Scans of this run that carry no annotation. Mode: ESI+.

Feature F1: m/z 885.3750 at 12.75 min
119.080(17%) 173.154(22%) 174.036(22%) 301.724(19%) 718.342(17%) 760.481(17%) 767.298(100%) 767.328(36%) 828.466(27%) 840.454(17%) 868.612(28%)

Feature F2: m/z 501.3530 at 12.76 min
119.083(22%) 153.029(21%) 165.038(24%) 165.045(23%) 178.013(21%) 214.908(21%) 231.037(21%) 237.097(48%) 239.034(25%) 243.036(22%) 271.846(26%) 277.176(45%) 295.167(40%) 295.176(100%) 335.803(21%) 379.933(21%) 386.452(51%) 415.313(21%) 417.218(25%) 417.275(21%) 418.960(24%) 484.218(21%) 484.292(27%)

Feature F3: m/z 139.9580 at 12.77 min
57.935(5%) 69.037(5%) 80.973(46%) 98.960(5%) 98.983(13%) 99.010(6%) 100.076(100%) 100.083(37%)

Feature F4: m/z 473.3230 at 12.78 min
107.965(35%) 177.058(38%) 193.083(37%) 201.129(37%) 229.121(46%) 243.811(38%) 299.133(56%) 339.139(67%) 374.966(37%) 385.129(63%) 433.086(100%)

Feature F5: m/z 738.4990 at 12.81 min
120.959(15%) 120.973(29%) 164.008(51%) 227.003(12%) 303.134(31%) 356.863(13%) 358.914(13%) 392.074(13%) 399.114(15%) 480.915(17%) 483.147(12%) 537.248(25%) 554.067(12%) 563.501(12%) 564.748(29%) 575.500(13%) 588.318(13%) 597.464(20%) 598.482(28%) 648.118(12%) 654.101(12%) 695.462(100%) 695.502(62%) 696.450(28%) 696.479(89%) 698.076(17%) 735.382(19%)

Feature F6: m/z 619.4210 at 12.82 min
247.095(20%) 348.932(12%) 351.797(13%) 426.130(13%) 480.324(14%) 487.318(13%) 536.167(11%) 536.849(11%) 551.501(11%) 619.418(100%)

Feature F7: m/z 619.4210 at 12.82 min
105.068(58%) 288.191(71%) 300.980(58%) 301.138(68%) 341.166(77%) 379.292(100%) 409.316(58%) 451.264(74%) 493.086(77%) 511.432(58%) 545.387(65%)

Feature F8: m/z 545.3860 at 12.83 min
174.970(70%) 212.017(64%) 216.914(85%) 227.056(76%) 228.913(58%) 265.083(61%) 265.099(61%) 271.103(70%) 290.141(64%) 295.171(55%) 307.114(55%) 343.945(100%) 395.326(58%) 419.049(61%) 483.312(55%)

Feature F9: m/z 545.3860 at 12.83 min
154.966(46%) 230.085(51%) 243.137(61%) 261.224(68%) 275.038(49%) 275.169(66%) 283.849(51%) 286.832(44%) 288.118(49%) 289.274(44%) 343.212(49%) 458.324(88%) 463.101(54%) 463.258(66%) 487.311(71%) 501.298(49%) 529.381(100%)

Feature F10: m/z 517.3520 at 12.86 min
112.091(40%) 133.980(42%) 139.060(38%) 147.004(38%) 150.133(36%) 161.141(100%) 216.913(38%) 220.072(36%) 220.988(70%) 303.227(42%) 357.050(48%) 396.280(48%) 416.364(36%) 477.198(46%) 477.319(94%) 477.328(37%) 500.328(42%)

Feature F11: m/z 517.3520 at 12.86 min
87.038(51%) 216.071(56%) 229.119(64%) 233.073(46%) 254.935(49%) 295.173(46%) 303.237(64%) 334.940(49%) 382.211(51%) 436.986(100%) 439.870(64%) 446.053(51%) 477.353(51%) 499.253(46%)

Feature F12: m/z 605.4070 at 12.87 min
154.058(46%) 226.244(49%) 245.074(76%) 251.149(49%) 288.009(49%) 290.154(100%) 345.288(66%) 346.924(44%) 374.918(49%) 438.239(44%) 533.369(56%) 588.293(46%)

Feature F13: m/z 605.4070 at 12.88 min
151.147(96%) 368.194(100%) 376.943(78%) 390.281(96%) 437.200(78%) 565.006(83%) 588.104(83%)

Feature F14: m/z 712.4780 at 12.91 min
81.071(12%) 120.971(10%) 145.067(6%) 164.010(100%) 331.086(6%) 335.330(8%) 430.315(8%) 482.946(11%) 544.322(16%) 550.490(6%) 571.449(12%) 572.460(11%) 572.480(28%) 579.196(6%) 589.458(7%) 593.146(7%) 621.274(6%) 669.447(33%) 670.459(13%) 673.013(6%) 694.455(6%) 699.963(24%)

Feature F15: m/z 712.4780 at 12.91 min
120.964(8%) 164.008(100%) 281.079(10%) 345.004(10%) 456.251(8%) 524.490(8%) 545.340(24%) 549.480(58%) 549.496(26%) 550.493(21%) 571.454(18%) 572.460(15%) 572.484(61%) 583.298(11%) 635.514(16%) 645.410(12%) 669.455(11%) 669.485(14%) 670.458(24%)

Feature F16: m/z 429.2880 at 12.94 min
136.033(45%) 149.027(28%) 174.056(27%) 192.038(31%) 195.106(37%) 220.138(44%) 230.067(27%) 242.985(27%) 269.108(25%) 299.185(25%) 305.168(27%) 320.315(44%) 325.053(32%) 355.119(27%) 389.268(29%) 393.372(24%) 411.792(24%) 429.293(100%)

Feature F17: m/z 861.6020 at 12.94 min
101.092(5%) 324.195(6%) 576.274(6%) 645.362(8%) 774.529(9%) 787.559(22%) 787.585(10%) 788.580(17%) 795.556(7%) 820.961(8%) 853.590(6%) 861.600(100%)

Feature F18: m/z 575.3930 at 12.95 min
81.073(49%) 83.094(81%) 95.079(49%) 96.091(42%) 109.103(75%) 120.984(32%) 121.103(100%) 171.003(37%) 177.167(67%) 207.131(32%) 209.116(33%) 265.266(46%) 275.095(33%) 297.271(32%) 374.133(58%) 418.162(90%) 428.694(32%) 445.289(37%) 473.279(37%) 477.385(97%) 491.229(61%) 492.985(42%) 494.774(35%) 518.147(32%) 525.539(37%) 535.170(33%) 558.989(51%)

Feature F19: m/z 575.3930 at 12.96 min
84.086(43%) 96.083(29%) 97.100(26%) 109.098(30%) 129.086(28%) 150.131(28%) 169.162(87%) 233.075(49%) 240.238(26%) 247.132(65%) 256.992(48%) 263.164(33%) 287.019(38%) 351.180(45%) 355.071(28%) 373.177(30%) 406.008(26%) 407.076(43%) 421.181(26%) 445.353(41%) 447.310(54%) 457.268(65%) 494.267(29%) 494.959(38%) 530.123(32%) 543.286(100%) 557.251(57%)

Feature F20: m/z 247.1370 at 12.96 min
88.023(5%) 95.087(4%) 97.103(4%) 107.060(6%) 109.984(3%) 119.087(4%) 121.100(2%) 124.087(100%) 125.086(12%) 127.052(2%) 135.082(2%) 141.006(2%) 148.086(15%) 153.075(4%) 155.021(4%) 155.926(3%) 157.071(4%) 162.091(4%) 175.000(3%) 201.046(4%) 207.035(8%)

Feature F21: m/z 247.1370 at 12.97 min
77.038(3%) 83.055(2%) 83.061(3%) 107.060(7%) 109.107(6%) 121.080(3%) 124.089(100%) 125.080(3%) 148.085(18%) 148.094(7%) 149.079(3%) 149.094(3%) 150.124(3%) 163.128(7%) 165.115(12%) 190.096(2%) 201.042(2%) 207.044(2%) 213.112(2%)

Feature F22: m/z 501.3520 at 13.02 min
135.084(14%) 179.047(8%) 277.148(9%) 277.160(8%) 295.159(20%) 295.173(35%) 379.170(7%) 379.800(8%) 403.129(10%) 441.175(10%) 464.255(9%) 484.478(8%) 501.356(100%)

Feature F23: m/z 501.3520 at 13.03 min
126.974(38%) 135.082(100%) 165.038(51%) 205.046(27%) 215.047(95%) 277.164(50%) 277.177(42%) 295.184(27%) 307.840(33%) 319.126(39%) 403.434(27%) 412.292(29%) 491.928(36%)

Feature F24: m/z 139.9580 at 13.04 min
57.940(6%) 67.045(5%) 69.032(6%) 80.966(5%) 80.974(36%) 98.959(5%) 98.984(4%) 100.076(100%) 110.051(6%)

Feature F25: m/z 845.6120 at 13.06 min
309.204(10%) 371.233(4%) 470.278(5%) 593.921(6%) 605.433(5%) 671.993(5%) 817.065(5%) 845.602(100%)

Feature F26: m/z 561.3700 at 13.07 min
125.022(67%) 139.910(44%) 273.112(44%) 296.297(60%) 297.100(40%) 315.218(47%) 317.149(42%) 332.124(82%) 389.182(58%) 460.206(51%) 544.340(100%) 551.926(40%)

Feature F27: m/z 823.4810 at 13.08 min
124.090(2%) 398.265(2%) 433.747(2%) 483.245(4%) 484.242(3%) 499.296(2%) 565.237(2%) 587.232(2%) 599.492(2%) 654.443(4%) 733.474(2%) 764.529(3%) 766.017(2%) 777.485(12%) 778.482(6%) 787.611(3%) 795.481(3%) 807.811(2%) 823.482(100%)

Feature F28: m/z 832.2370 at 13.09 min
147.060(3%) 147.069(3%) 207.035(3%) 221.084(7%) 248.936(4%) 273.155(4%) 281.049(17%) 282.076(6%) 342.024(3%) 355.072(100%) 356.065(19%) 356.079(15%) 357.070(3%) 415.040(6%) 430.054(3%) 484.263(3%) 503.091(3%) 503.118(9%) 504.117(6%) 594.653(3%) 614.443(3%) 630.404(3%) 660.354(3%) 750.988(6%) 752.491(4%) 757.506(3%) 816.243(5%)

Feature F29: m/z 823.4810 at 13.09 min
446.996(1%) 483.231(4%) 484.358(2%) 489.668(2%) 507.369(2%) 525.444(2%) 691.327(2%) 713.896(2%) 733.482(1%) 734.485(2%) 778.617(2%) 787.618(2%) 788.618(1%) 823.484(100%)

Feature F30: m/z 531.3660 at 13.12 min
130.039(41%) 147.003(45%) 153.121(45%) 171.118(35%) 179.187(37%) 253.123(39%) 285.142(69%) 289.058(35%) 305.134(41%) 317.079(71%) 466.824(100%) 491.161(43%) 515.026(41%)

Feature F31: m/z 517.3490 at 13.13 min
165.084(80%) 260.089(80%) 334.244(72%) 394.919(96%) 434.413(84%) 501.278(100%)

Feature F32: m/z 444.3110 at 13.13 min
145.023(71%) 147.067(71%) 276.097(59%) 327.172(100%) 331.086(56%) 341.012(59%) 342.029(53%)

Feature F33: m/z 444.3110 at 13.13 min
88.078(70%) 93.073(50%) 203.063(50%) 228.126(41%) 267.178(43%) 276.102(45%) 298.258(100%) 301.079(41%) 317.216(57%) 347.181(43%) 354.137(41%) 367.172(55%) 376.926(41%) 387.217(41%) 427.172(43%) 427.266(52%)

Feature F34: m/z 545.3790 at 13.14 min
222.996(47%) 257.117(98%) 318.254(40%) 333.911(53%) 347.214(74%) 357.158(45%) 426.294(47%) 446.684(60%) 464.992(38%) 500.257(45%) 509.304(100%)

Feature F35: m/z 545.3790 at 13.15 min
151.096(64%) 183.035(79%) 224.135(55%) 291.197(76%) 317.242(82%) 375.183(58%) 428.414(55%) 499.257(70%) 527.733(64%) 528.482(100%)

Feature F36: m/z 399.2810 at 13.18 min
89.058(39%) 150.090(39%) 152.933(67%) 166.967(47%) 189.016(37%) 192.102(39%) 199.039(94%) 209.037(43%) 253.130(76%) 255.107(47%) 271.975(100%) 295.130(39%) 311.035(37%) 341.017(41%) 355.156(45%) 355.185(35%) 381.283(37%) 399.275(67%)

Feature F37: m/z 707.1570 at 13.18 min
326.998(4%) 331.977(2%) 376.092(2%) 376.140(1%) 432.088(2%) 473.725(2%) 494.180(1%) 560.952(1%) 601.242(3%) 607.373(1%) 607.395(6%) 624.955(2%) 662.429(1%) 663.437(3%) 663.482(2%) 707.165(100%)

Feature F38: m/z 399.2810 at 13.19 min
77.049(100%) 138.975(16%) 157.080(16%) 161.128(23%) 188.118(26%) 189.047(17%) 192.106(28%) 237.111(17%) 237.167(18%) 238.117(20%) 240.175(16%) 271.107(21%) 272.947(18%) 272.978(18%) 274.956(18%) 284.241(21%) 299.113(16%) 315.151(16%) 353.316(16%) 363.301(26%) 381.203(24%)

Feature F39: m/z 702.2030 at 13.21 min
149.050(2%) 207.030(2%) 221.089(1%) 223.064(23%) 223.075(6%) 224.062(2%) 267.000(7%) 281.054(29%) 282.041(1%) 282.051(3%) 282.065(2%) 297.084(18%) 298.082(2%) 341.017(22%) 342.021(6%) 355.070(100%) 356.073(23%) 357.074(2%) 371.101(68%) 372.104(17%) 372.118(5%) 373.103(1%) 429.089(63%) 430.090(21%) 445.121(16%) 446.112(2%) 446.129(5%) 455.386(1%)

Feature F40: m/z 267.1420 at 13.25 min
69.072(9%) 80.972(11%) 95.085(10%) 98.985(100%) 98.993(18%) 119.089(5%) 136.060(5%) 138.063(5%) 149.057(12%) 206.130(9%) 211.023(6%)

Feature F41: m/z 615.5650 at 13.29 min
80.947(45%) 198.132(43%) 218.162(53%) 255.231(51%) 423.053(38%) 449.251(100%) 507.797(55%) 533.954(40%) 555.323(51%) 603.972(40%)

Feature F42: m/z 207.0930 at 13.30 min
66.035(8%) 79.054(6%) 83.059(59%) 84.053(6%) 97.947(6%) 107.058(7%) 107.065(19%) 109.072(6%) 124.086(100%) 124.095(22%) 127.057(6%) 129.071(20%) 132.081(6%) 148.087(39%) 148.098(13%) 149.093(14%) 151.093(8%) 165.113(6%) 165.125(7%) 166.094(8%) 172.114(8%)

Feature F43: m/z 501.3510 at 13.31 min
135.078(12%) 165.038(17%) 177.127(11%) 210.081(13%) 277.174(23%) 295.175(100%) 295.189(38%) 339.291(11%) 379.799(23%) 411.147(11%) 499.766(12%)

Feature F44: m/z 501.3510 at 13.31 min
83.091(61%) 109.114(44%) 133.063(21%) 167.052(39%) 203.141(22%) 229.080(21%) 295.164(100%) 295.178(15%) 429.228(18%) 483.188(19%) 492.840(24%)

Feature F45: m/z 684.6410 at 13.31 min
163.158(4%) 231.173(5%) 252.258(4%) 264.269(10%) 265.264(7%) 282.276(9%) 300.285(5%) 300.298(5%) 318.300(9%) 355.080(10%) 360.186(5%) 384.375(4%) 411.308(5%) 427.942(7%) 485.192(6%) 553.517(4%) 580.482(6%) 587.467(4%) 630.635(5%) 631.620(14%) 648.638(4%) 649.639(5%) 666.647(100%) 667.610(8%) 667.645(48%) 667.682(5%) 673.934(4%) 684.646(6%)

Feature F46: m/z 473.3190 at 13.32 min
109.073(41%) 201.883(43%) 267.154(57%) 269.174(41%) 301.136(50%) 376.312(100%) 384.375(41%) 437.261(43%) 455.343(41%)

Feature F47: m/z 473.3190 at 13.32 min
104.101(69%) 222.986(81%) 251.039(96%) 362.185(77%) 399.238(100%) 446.241(85%)

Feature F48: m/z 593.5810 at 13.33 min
139.050(5%) 163.142(5%) 309.328(87%) 310.318(70%) 311.312(19%) 327.338(100%) 328.328(5%) 328.344(17%) 331.088(7%) 349.090(7%) 365.254(5%) 375.069(5%) 478.290(6%) 529.571(6%) 539.105(5%) 576.589(5%)

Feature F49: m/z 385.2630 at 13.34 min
103.079(67%) 176.136(74%) 230.148(93%) 236.018(74%) 239.123(89%) 269.199(100%) 286.978(78%) 322.388(70%) 324.134(85%) 326.152(74%) 328.959(74%) 344.142(82%) 367.124(89%)

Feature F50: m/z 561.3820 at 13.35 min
161.023(25%) 169.206(30%) 230.071(22%) 281.174(22%) 282.742(23%) 307.302(22%) 311.074(36%) 312.334(31%) 439.807(67%) 511.272(26%) 516.266(26%) 516.313(100%) 545.205(22%)

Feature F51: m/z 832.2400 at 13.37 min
107.974(5%) 145.027(4%) 177.117(3%) 193.086(3%) 221.086(22%) 222.093(7%) 266.988(4%) 281.050(12%) 281.067(4%) 355.071(100%) 356.061(8%) 356.072(19%) 356.100(3%) 413.259(3%) 415.036(8%) 415.794(3%) 429.087(7%) 429.103(11%) 441.810(3%) 475.782(3%) 504.118(10%) 523.387(3%) 577.149(4%) 578.123(3%) 579.132(5%) 586.990(3%) 637.079(6%) 832.241(45%)

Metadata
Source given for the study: cover crops
Preparation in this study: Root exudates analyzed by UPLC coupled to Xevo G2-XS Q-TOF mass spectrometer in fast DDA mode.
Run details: material: root exudate
Project: CoverCrop RootExudates LCMS/MS DDA
Keywords: cover crops
MassIVE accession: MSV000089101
